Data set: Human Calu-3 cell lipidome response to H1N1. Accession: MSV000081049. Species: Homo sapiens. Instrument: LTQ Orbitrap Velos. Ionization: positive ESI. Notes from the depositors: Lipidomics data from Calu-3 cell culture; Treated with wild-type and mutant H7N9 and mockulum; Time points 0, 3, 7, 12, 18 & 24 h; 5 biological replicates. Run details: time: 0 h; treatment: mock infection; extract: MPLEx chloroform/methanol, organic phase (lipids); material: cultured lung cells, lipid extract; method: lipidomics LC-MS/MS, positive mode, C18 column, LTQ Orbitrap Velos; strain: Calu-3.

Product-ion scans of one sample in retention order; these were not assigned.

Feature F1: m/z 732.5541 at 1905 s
184.018=1.000, 547.483=0.073, 592.209=0.045, 620.186=0.054, 647.317=0.037, 673.368=0.067, 675.867=0.097, 676.499=0.163, 714.320=0.075, 715.516=0.077

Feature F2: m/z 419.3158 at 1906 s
95.086=0.073, 117.070=0.110, 149.023=1.000, 316.745=0.052, 316.765=0.057, 351.818=0.069, 360.838=0.725, 402.266=0.056

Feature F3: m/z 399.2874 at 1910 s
129.019=0.035, 199.016=0.130, 255.104=0.208, 273.260=0.032, 299.134=1.000, 322.967=0.013, 339.222=0.032, 343.136=0.023, 381.290=0.092, 382.268=0.011

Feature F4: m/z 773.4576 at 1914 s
183.974=1.000, 185.044=0.224, 431.349=0.086, 675.598=0.087, 714.626=0.167, 715.498=0.088, 730.978=0.103, 742.207=0.109, 755.506=0.364, 756.561=0.154

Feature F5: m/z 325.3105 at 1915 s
165.187=0.119, 233.223=0.131, 235.268=0.170, 253.314=0.224, 257.277=0.473, 265.086=0.390, 267.112=0.128, 282.164=0.123, 297.213=0.111, 307.305=1.000

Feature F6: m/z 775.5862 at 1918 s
184.083=1.000, 185.069=0.174, 437.179=0.040, 492.389=0.041, 524.557=0.046, 655.310=0.044, 673.572=0.046, 732.148=0.096, 757.686=0.245, 758.719=0.086

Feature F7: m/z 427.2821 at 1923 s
111.091=0.026, 128.974=0.146, 141.166=0.023, 269.145=1.000, 287.174=0.240, 315.215=0.019, 366.998=0.022, 409.235=0.075, 410.280=0.041, 427.287=0.678

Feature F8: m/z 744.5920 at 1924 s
183.987=1.000, 603.578=0.172, 624.372=0.096, 659.181=0.077, 684.528=0.111, 685.482=0.116, 688.473=0.065, 700.365=0.076, 701.532=0.058, 726.325=0.190

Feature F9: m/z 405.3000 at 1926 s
85.091=0.281, 99.127=0.313, 141.176=0.472, 149.097=0.296, 247.030=1.000, 261.078=0.602, 275.201=0.400, 289.232=0.848, 307.148=0.262, 387.352=0.394

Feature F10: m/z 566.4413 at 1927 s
369.294=1.000, 467.845=0.160, 505.350=0.129, 506.272=0.206, 508.455=0.164, 522.936=0.173, 531.444=0.142, 548.482=0.502, 549.478=0.578, 557.623=0.161

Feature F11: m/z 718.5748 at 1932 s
184.089=1.000, 620.529=0.087, 621.461=0.082, 633.200=0.125, 661.558=0.296, 662.411=0.540, 686.515=0.147, 699.767=0.181, 700.620=0.308, 701.605=0.093

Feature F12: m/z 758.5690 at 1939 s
183.997=1.000, 281.068=0.222, 282.046=0.046, 429.119=0.174, 503.071=0.292, 504.145=0.064, 520.448=0.073, 698.862=0.052, 699.625=0.063, 740.620=0.211

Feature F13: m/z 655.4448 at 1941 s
447.273=0.319, 448.283=0.548, 449.256=0.623, 543.467=0.191, 595.207=0.323, 597.426=0.189, 599.360=1.000, 622.646=0.185, 637.424=0.736, 638.339=0.476

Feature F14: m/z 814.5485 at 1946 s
184.111=0.955, 607.620=0.310, 629.542=0.631, 716.661=0.635, 727.773=0.409, 743.039=0.256, 754.447=0.339, 755.550=1.000, 796.650=0.887, 797.602=0.293

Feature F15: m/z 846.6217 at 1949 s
661.659=1.000, 748.658=0.165, 759.583=0.349, 785.512=0.096, 787.683=0.344, 788.628=0.083, 803.403=0.126, 810.477=0.083, 828.536=0.297, 829.364=0.108

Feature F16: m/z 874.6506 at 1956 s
287.013=0.079, 590.185=0.096, 689.743=1.000, 787.636=0.363, 788.513=0.129, 789.603=0.087, 815.684=0.171, 838.633=0.103, 856.735=0.178, 865.386=0.156

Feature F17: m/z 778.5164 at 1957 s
123.051=0.045, 123.079=0.045, 146.162=0.045, 184.073=1.000, 185.076=0.069, 342.142=0.111, 370.174=0.159, 385.429=0.048, 476.698=0.068, 560.302=0.112

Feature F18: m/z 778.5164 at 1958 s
184.038=0.221, 342.184=0.171, 370.336=0.220, 560.451=0.631, 588.451=0.344, 655.518=0.204, 719.564=1.000, 721.298=0.181, 760.603=0.599, 770.011=0.151

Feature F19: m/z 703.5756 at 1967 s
183.994=1.000, 364.320=0.065, 365.406=0.066, 485.352=0.070, 605.558=0.059, 618.237=0.072, 643.454=0.173, 659.247=0.091, 673.524=0.063, 685.414=0.284

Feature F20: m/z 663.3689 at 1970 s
472.320=0.062, 527.438=0.099, 551.430=0.056, 601.766=0.087, 605.261=0.226, 606.809=0.065, 607.470=1.000, 620.393=0.064, 635.172=0.055, 645.369=0.351

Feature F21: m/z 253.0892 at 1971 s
169.075=0.123, 174.967=0.195, 176.928=0.114, 179.144=0.073, 192.959=0.564, 194.938=0.652, 207.207=0.169, 210.954=0.845, 217.196=0.099, 235.101=1.000

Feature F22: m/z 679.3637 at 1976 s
118.958=0.053, 133.086=0.081, 146.093=0.051, 184.073=1.000, 185.076=0.111, 253.943=0.053, 311.294=0.058, 480.240=0.068, 621.317=0.107, 621.625=0.051

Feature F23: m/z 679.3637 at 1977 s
184.088=0.148, 324.187=0.117, 594.075=0.159, 619.322=0.267, 621.313=1.000, 623.503=0.129, 650.036=0.107, 660.908=0.265, 661.685=0.419, 662.530=0.171

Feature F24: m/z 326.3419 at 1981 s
153.070=0.068, 164.920=0.028, 223.980=0.023, 224.978=0.152, 229.100=0.034, 233.036=0.130, 251.047=0.047, 266.005=0.119, 266.988=0.294, 326.342=1.000

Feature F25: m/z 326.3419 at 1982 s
183.072=0.207, 200.193=0.131, 250.886=0.302, 254.273=0.482, 266.074=0.656, 267.148=0.415, 284.141=0.126, 308.166=1.000, 309.225=0.615, 318.361=0.121

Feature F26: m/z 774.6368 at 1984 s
183.979=1.000, 185.122=0.033, 589.497=0.039, 697.476=0.030, 713.127=0.032, 731.422=0.106, 756.557=0.215, 757.595=0.144, 763.237=0.028, 766.141=0.027

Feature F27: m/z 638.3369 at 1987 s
383.295=0.197, 433.395=0.163, 451.346=0.159, 554.136=0.151, 555.205=0.179, 557.126=0.267, 582.317=0.250, 583.260=1.000, 620.659=0.163, 622.521=0.167

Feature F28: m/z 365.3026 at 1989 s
95.085=0.043, 109.101=0.056, 137.133=0.027, 175.792=0.027, 185.042=0.040, 203.053=0.068, 365.302=1.000

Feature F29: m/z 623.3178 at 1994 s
147.117=0.036, 148.120=0.021, 244.997=0.029, 377.091=0.017, 378.095=0.025, 379.097=0.021, 433.154=0.052, 434.157=0.179, 435.159=0.180, 623.317=1.000

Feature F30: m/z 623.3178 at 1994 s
272.220=0.073, 336.219=0.093, 337.274=0.089, 433.180=0.075, 434.208=0.233, 435.164=0.253, 510.287=0.158, 511.237=0.304, 566.313=0.206, 567.311=1.000

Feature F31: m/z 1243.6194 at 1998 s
434.220=0.029, 509.252=0.070, 511.145=0.037, 565.329=0.035, 621.406=0.693, 622.404=1.000, 623.318=0.845, 1075.528=0.047, 1103.540=0.053, 1179.042=0.048

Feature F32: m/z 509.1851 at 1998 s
223.000=0.120, 240.984=0.011, 279.069=0.079, 297.131=0.017, 397.059=0.044, 453.082=1.000, 453.707=0.032

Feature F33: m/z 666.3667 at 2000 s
215.143=0.043, 223.052=0.080, 271.205=0.093, 279.114=0.130, 335.177=0.093, 433.154=0.131, 453.123=0.137, 509.185=0.484, 565.247=0.092, 621.310=1.000

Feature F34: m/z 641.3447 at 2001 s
185.108=0.320, 283.173=0.324, 347.189=0.251, 355.356=0.208, 359.357=0.219, 384.390=0.464, 482.335=0.189, 512.456=0.415, 584.994=0.397, 623.270=1.000

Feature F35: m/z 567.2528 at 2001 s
243.161=0.064, 336.120=0.098, 337.079=0.164, 377.265=0.052, 378.301=0.142, 379.121=0.084, 455.173=0.096, 509.286=0.074, 510.290=0.371, 511.206=1.000

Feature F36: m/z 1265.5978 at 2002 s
643.294=0.635, 644.313=1.000, 645.310=0.712, 646.243=0.012, 1247.963=0.010

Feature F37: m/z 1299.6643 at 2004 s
742.121=0.457, 839.301=0.167, 917.912=0.133, 1187.572=0.148, 1242.497=0.192, 1247.772=0.140, 1256.075=0.367, 1257.645=0.338, 1264.043=1.000, 1281.719=0.755

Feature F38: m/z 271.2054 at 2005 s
119.086=0.081, 145.165=0.039, 159.044=0.499, 197.112=0.025, 215.026=1.000, 216.150=0.038, 243.213=0.122

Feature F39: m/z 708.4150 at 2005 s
184.073=1.000, 185.077=0.141, 186.077=0.033, 199.087=0.029, 234.743=0.024, 243.292=0.027, 453.112=0.030, 508.247=0.025, 509.182=0.071, 621.309=0.160

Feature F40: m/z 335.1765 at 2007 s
213.139=0.082, 215.189=0.079, 222.990=0.206, 243.049=0.261, 271.238=0.394, 277.159=0.088, 279.040=1.000, 281.174=0.049, 283.299=0.059, 305.185=0.032

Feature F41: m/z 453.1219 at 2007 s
223.021=0.245, 241.058=0.027, 279.102=0.067, 297.094=0.015, 397.054=1.000, 398.117=0.012

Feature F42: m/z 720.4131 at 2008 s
184.032=1.000, 515.033=0.773, 601.163=0.180, 614.691=0.092, 621.460=0.240, 660.236=0.150, 691.300=0.193, 701.708=0.126, 703.450=0.342, 708.304=0.289

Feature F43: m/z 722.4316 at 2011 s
184.021=0.405, 331.149=0.315, 383.257=0.310, 478.679=0.561, 539.662=1.000, 568.907=0.326, 623.280=0.524, 637.728=0.360, 653.242=0.602, 664.714=0.517

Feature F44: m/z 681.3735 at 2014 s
263.177=0.395, 559.904=0.455, 619.623=0.498, 664.319=1.000, 672.991=0.640

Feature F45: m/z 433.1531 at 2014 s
147.131=0.021, 159.118=0.028, 187.082=0.041, 215.188=0.107, 223.096=0.091, 245.017=0.113, 279.203=0.301, 321.079=0.267, 335.273=0.021, 377.111=1.000

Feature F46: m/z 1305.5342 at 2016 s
629.170=0.015, 668.202=0.012, 669.201=0.045, 683.231=0.140, 684.234=0.247, 685.230=1.000, 1298.509=0.012, 1305.530=0.023

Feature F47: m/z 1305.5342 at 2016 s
669.235=0.030, 683.274=0.161, 684.282=0.283, 685.231=1.000, 685.893=0.034, 953.457=0.011, 1037.485=0.015

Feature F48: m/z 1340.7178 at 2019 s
629.203=0.034, 703.556=0.041, 719.369=1.000, 720.319=0.956, 890.541=0.037, 1135.642=0.116, 1280.429=0.068, 1283.533=0.037, 1296.249=0.030, 1304.246=0.038

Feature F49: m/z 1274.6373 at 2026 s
638.410=0.177, 655.012=0.261, 660.406=0.194, 825.421=0.193, 964.274=1.000, 1002.328=0.378, 1100.505=0.234, 1189.881=0.199, 1231.002=0.276, 1258.222=0.504

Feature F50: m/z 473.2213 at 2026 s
117.010=0.021, 147.021=0.056, 165.031=0.046, 305.034=0.021, 305.130=0.044, 361.094=0.062, 361.193=1.000, 417.158=0.362, 417.255=0.747, 473.221=0.286

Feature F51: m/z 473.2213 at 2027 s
258.145=0.023, 289.177=0.049, 371.321=0.045, 387.795=0.030, 409.127=0.014, 417.280=1.000, 436.674=0.025, 455.905=0.027, 457.122=0.028

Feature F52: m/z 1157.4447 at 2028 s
453.100=0.017, 479.079=0.018, 480.076=0.012, 481.079=0.069, 509.171=0.013, 669.197=0.027, 683.230=0.071, 684.234=0.189, 685.230=1.000, 1101.381=0.264

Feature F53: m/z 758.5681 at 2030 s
183.965=1.000, 280.985=0.106, 341.060=0.022, 429.176=0.068, 503.092=0.093, 617.466=0.062, 643.368=0.027, 699.457=0.189, 740.473=0.047, 741.424=0.055

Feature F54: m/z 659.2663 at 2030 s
95.086=1.000, 97.101=0.610, 109.102=0.860, 111.117=0.364, 121.101=0.359, 123.117=0.467, 133.086=0.364, 164.007=0.484, 342.856=0.327, 387.889=0.321

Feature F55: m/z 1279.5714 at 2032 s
643.411=1.000, 659.305=0.549, 1009.531=0.314, 1109.711=0.247, 1119.169=0.197, 1192.035=0.323, 1194.800=0.217, 1221.755=0.228, 1223.821=0.266, 1235.579=0.191

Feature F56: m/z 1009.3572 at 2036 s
317.055=0.161, 335.065=0.098, 463.049=0.039, 464.053=0.037, 465.048=0.287, 479.080=0.115, 480.084=0.134, 481.079=1.000, 499.089=0.113, 897.231=0.227

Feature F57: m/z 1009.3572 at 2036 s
896.389=0.063, 897.300=0.213, 951.354=0.026, 952.512=0.349, 953.362=1.000, 954.308=0.023

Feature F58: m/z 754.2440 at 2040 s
184.118=0.571, 648.499=0.159, 655.588=0.462, 693.315=0.154, 694.592=0.165, 695.509=1.000, 709.902=0.167, 735.516=0.438, 736.455=0.493, 737.608=0.207

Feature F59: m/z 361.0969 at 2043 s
165.087=0.071, 211.175=0.060, 249.165=0.060, 279.218=0.077, 301.055=0.043, 305.193=1.000, 306.091=0.094, 331.203=0.048, 343.343=0.124, 344.053=0.040

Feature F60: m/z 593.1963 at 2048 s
104.107=0.029, 138.993=0.020, 184.073=0.011, 285.006=0.116, 373.110=0.073, 463.047=0.018, 479.080=0.196, 497.090=0.026, 537.133=1.000

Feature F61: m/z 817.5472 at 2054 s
163.112=0.182, 184.073=0.592, 185.076=0.097, 219.174=1.000, 321.831=0.038, 352.265=0.039, 440.197=0.040, 481.239=0.046, 678.124=0.043, 782.896=0.044

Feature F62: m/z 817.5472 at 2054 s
184.042=0.083, 219.120=0.063, 479.216=0.090, 507.389=0.102, 576.344=0.785, 632.270=1.000, 687.845=0.063, 688.513=0.169, 758.596=0.072, 799.629=0.180

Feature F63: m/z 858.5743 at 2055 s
184.057=1.000, 662.488=0.204, 673.638=0.306, 759.780=0.113, 771.587=0.542, 796.426=0.121, 798.614=0.155, 799.525=0.161, 840.441=0.398, 841.606=0.223

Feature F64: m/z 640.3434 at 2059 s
217.123=0.402, 558.088=0.790, 583.349=0.975, 584.384=1.000, 594.723=0.399, 597.142=0.732, 619.793=0.394, 622.006=0.512, 623.344=0.435, 632.337=0.812

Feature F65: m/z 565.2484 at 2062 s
271.160=0.109, 279.043=0.068, 335.240=0.171, 424.407=0.114, 453.128=0.091, 504.422=0.033, 509.210=1.000, 546.581=0.112, 547.437=0.423, 548.429=0.062

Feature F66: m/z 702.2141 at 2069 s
133.086=0.203, 184.073=1.000, 185.075=0.074, 219.174=0.735, 220.096=0.287, 260.163=0.152, 266.278=0.082, 306.108=0.351, 339.289=0.649, 355.069=0.109

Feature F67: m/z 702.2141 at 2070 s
337.377=0.325, 383.362=0.292, 405.247=0.396, 555.397=0.516, 584.308=0.318, 641.416=0.379, 642.504=0.271, 643.706=1.000, 674.117=0.357, 683.996=0.751

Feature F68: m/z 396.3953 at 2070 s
97.100=0.030, 143.085=0.052, 147.020=0.039, 159.080=0.122, 175.015=0.063, 195.056=0.039, 205.041=0.047, 223.051=1.000, 239.045=0.036, 241.062=0.334

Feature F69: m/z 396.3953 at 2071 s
205.074=0.306, 222.996=1.000, 241.040=0.310, 242.232=0.145, 245.242=0.165, 311.076=0.190, 336.090=0.141, 351.917=0.151, 378.368=0.479, 379.371=0.114

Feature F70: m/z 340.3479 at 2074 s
241.252=0.024, 242.243=0.025, 256.228=0.028, 270.332=0.030, 284.356=0.035, 303.289=0.030, 304.297=0.035, 305.306=0.470, 322.345=0.065, 323.323=1.000

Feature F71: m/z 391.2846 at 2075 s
113.155=0.293, 148.946=0.736, 167.062=0.240, 261.181=0.221, 279.102=1.000, 331.359=0.027, 348.343=0.022, 355.332=0.025, 373.235=0.049, 374.374=0.022

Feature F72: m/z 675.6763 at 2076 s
431.269=0.459, 513.282=0.348, 587.657=0.401, 588.362=0.347, 589.829=0.616, 591.051=0.374, 639.393=0.891, 655.396=0.391, 657.446=1.000, 658.155=0.410

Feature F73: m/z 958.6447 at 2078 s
621.398=1.000, 796.578=0.237, 838.358=0.224, 871.600=0.940, 872.757=0.318, 898.581=0.433, 922.572=0.447, 940.749=0.860, 941.875=0.273, 950.639=0.248

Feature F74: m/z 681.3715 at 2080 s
349.076=0.448, 370.334=0.771, 409.310=0.469, 555.276=0.434, 557.576=0.534, 568.578=0.403, 593.101=0.489, 658.939=0.807, 662.498=0.588, 663.546=1.000

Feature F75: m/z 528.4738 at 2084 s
411.138=0.204, 443.134=0.154, 468.209=0.188, 470.406=0.196, 484.438=0.185, 498.469=0.152, 510.449=0.539, 511.382=0.767, 519.721=0.368, 528.481=1.000

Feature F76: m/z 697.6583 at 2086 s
497.834=0.135, 573.401=0.161, 577.469=0.132, 599.551=1.000, 617.509=0.148, 641.403=0.222, 653.460=0.115, 655.463=0.467, 679.316=0.512, 680.477=0.189

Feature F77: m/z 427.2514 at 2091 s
129.065=0.151, 164.964=0.050, 178.925=0.518, 246.970=0.799, 260.990=0.858, 263.000=0.061, 269.140=1.000, 287.151=0.255, 329.085=0.949, 409.388=0.059

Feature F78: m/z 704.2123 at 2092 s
184.002=1.000, 364.267=0.046, 484.233=0.057, 485.299=0.030, 487.427=0.026, 496.155=0.029, 504.427=0.035, 660.708=0.063, 685.612=0.200, 686.575=0.091

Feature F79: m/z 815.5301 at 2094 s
184.010=1.000, 459.225=0.437, 463.271=0.361, 630.629=0.246, 686.449=0.229, 755.388=0.244, 757.778=0.232, 797.361=0.320, 798.338=0.532, 806.183=0.233

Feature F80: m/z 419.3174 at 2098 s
71.074=0.044, 85.119=0.091, 113.058=0.084, 127.059=0.476, 141.080=0.109, 261.077=0.201, 275.030=1.000, 279.081=0.044, 289.058=0.227, 293.140=0.186

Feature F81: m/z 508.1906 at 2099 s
237.005=0.238, 311.063=0.031, 449.914=0.138, 450.539=0.010, 458.202=0.017, 459.138=1.000, 490.307=0.173, 491.288=0.029

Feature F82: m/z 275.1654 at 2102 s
149.020=0.296, 163.086=0.878, 168.192=0.208, 208.117=0.541, 214.755=0.601, 217.215=0.443, 229.185=0.324, 239.113=0.355, 247.133=0.266, 258.054=1.000

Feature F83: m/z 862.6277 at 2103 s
520.680=0.100, 677.737=0.115, 775.556=1.000, 799.635=0.112, 803.641=0.245, 806.180=0.088, 844.537=0.553, 845.359=0.086, 854.116=0.202, 862.632=0.328

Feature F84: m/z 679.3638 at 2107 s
184.069=0.221, 373.447=0.150, 388.216=0.162, 561.432=0.222, 581.337=0.135, 594.050=0.122, 623.372=0.131, 660.854=0.230, 661.533=0.368, 662.529=1.000

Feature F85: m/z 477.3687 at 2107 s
356.001=0.146, 367.239=0.154, 391.756=0.145, 419.428=0.186, 439.131=0.148, 441.245=0.187, 445.452=0.167, 459.252=1.000, 460.406=0.676, 461.285=0.294

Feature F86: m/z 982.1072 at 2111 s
501.155=0.277, 578.393=0.229, 767.381=0.106, 895.869=0.154, 896.690=0.324, 897.367=0.129, 945.905=0.174, 963.668=0.511, 964.946=1.000, 973.746=0.164

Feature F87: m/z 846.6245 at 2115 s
102.091=0.044, 184.073=1.000, 221.194=0.038, 228.750=0.043, 264.269=0.082, 265.272=0.101, 305.265=0.060, 661.595=0.067, 663.499=0.160, 722.198=0.039

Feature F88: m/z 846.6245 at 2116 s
184.122=0.113, 522.590=0.154, 661.641=1.000, 663.611=0.153, 689.346=0.123, 748.576=0.157, 759.714=0.168, 787.547=0.559, 790.443=0.098, 828.640=0.446

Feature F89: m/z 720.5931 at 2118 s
184.004=1.000, 519.472=0.045, 579.619=0.039, 597.671=0.044, 632.622=0.065, 659.583=0.039, 660.394=0.108, 676.412=0.047, 702.339=0.076, 703.425=0.063

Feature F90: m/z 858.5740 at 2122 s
184.031=1.000, 673.553=0.379, 717.539=0.106, 771.624=0.356, 798.501=0.136, 799.360=0.227, 817.349=0.138, 840.394=0.231, 841.413=0.191, 849.829=0.123

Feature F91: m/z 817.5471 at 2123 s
407.334=0.066, 433.265=0.213, 479.285=0.070, 505.265=1.000, 507.331=0.063, 567.499=0.072, 632.554=0.058, 719.700=0.078, 758.641=0.126, 799.648=0.203

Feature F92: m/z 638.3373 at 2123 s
172.192=0.070, 283.262=0.096, 309.979=0.068, 311.294=0.206, 393.086=0.104, 394.090=0.159, 432.181=0.205, 525.178=0.103, 526.182=0.398, 582.245=1.000

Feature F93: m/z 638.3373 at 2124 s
293.155=0.033, 311.242=0.061, 355.072=0.032, 552.813=0.087, 578.945=0.036, 581.316=0.093, 582.309=1.000, 582.998=0.066, 620.467=0.096, 626.257=0.036

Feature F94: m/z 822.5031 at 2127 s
386.130=0.296, 604.337=1.000, 604.978=0.036, 639.520=0.011, 724.543=0.020, 735.687=0.011, 763.689=0.047, 766.512=0.021, 804.712=0.010

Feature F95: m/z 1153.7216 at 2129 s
853.684=0.328, 929.691=0.276, 943.955=1.000, 962.079=0.312, 991.274=0.294, 1036.853=0.254, 1058.134=0.443, 1066.456=0.405, 1135.450=0.689, 1144.684=0.262

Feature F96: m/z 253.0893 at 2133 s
168.964=0.083, 174.995=0.108, 177.019=0.179, 193.051=0.292, 194.961=0.582, 207.166=0.125, 211.055=1.000, 217.132=0.187, 225.149=0.070, 235.182=0.951

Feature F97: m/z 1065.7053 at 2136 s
311.202=0.085, 702.577=0.076, 707.289=0.101, 980.538=0.142, 1005.699=0.168, 1025.636=0.090, 1039.730=0.136, 1047.614=0.227, 1050.952=0.099, 1065.715=1.000

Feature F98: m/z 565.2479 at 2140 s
171.147=0.031, 307.123=0.027, 363.204=0.025, 371.008=0.034, 453.110=0.044, 509.235=1.000, 535.290=0.071, 546.458=0.035, 547.439=0.118, 548.428=0.063

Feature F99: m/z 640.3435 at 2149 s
234.099=0.451, 311.320=0.366, 531.453=0.562, 554.839=0.414, 580.527=0.377, 583.180=0.708, 584.114=0.837, 585.877=0.463, 622.627=1.000, 625.171=0.361

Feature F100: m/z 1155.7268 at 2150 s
694.694=0.091, 836.555=0.116, 839.768=0.211, 1032.285=0.096, 1061.766=0.097, 1096.537=0.292, 1099.505=1.000, 1137.880=0.142, 1139.029=0.252, 1143.083=0.102
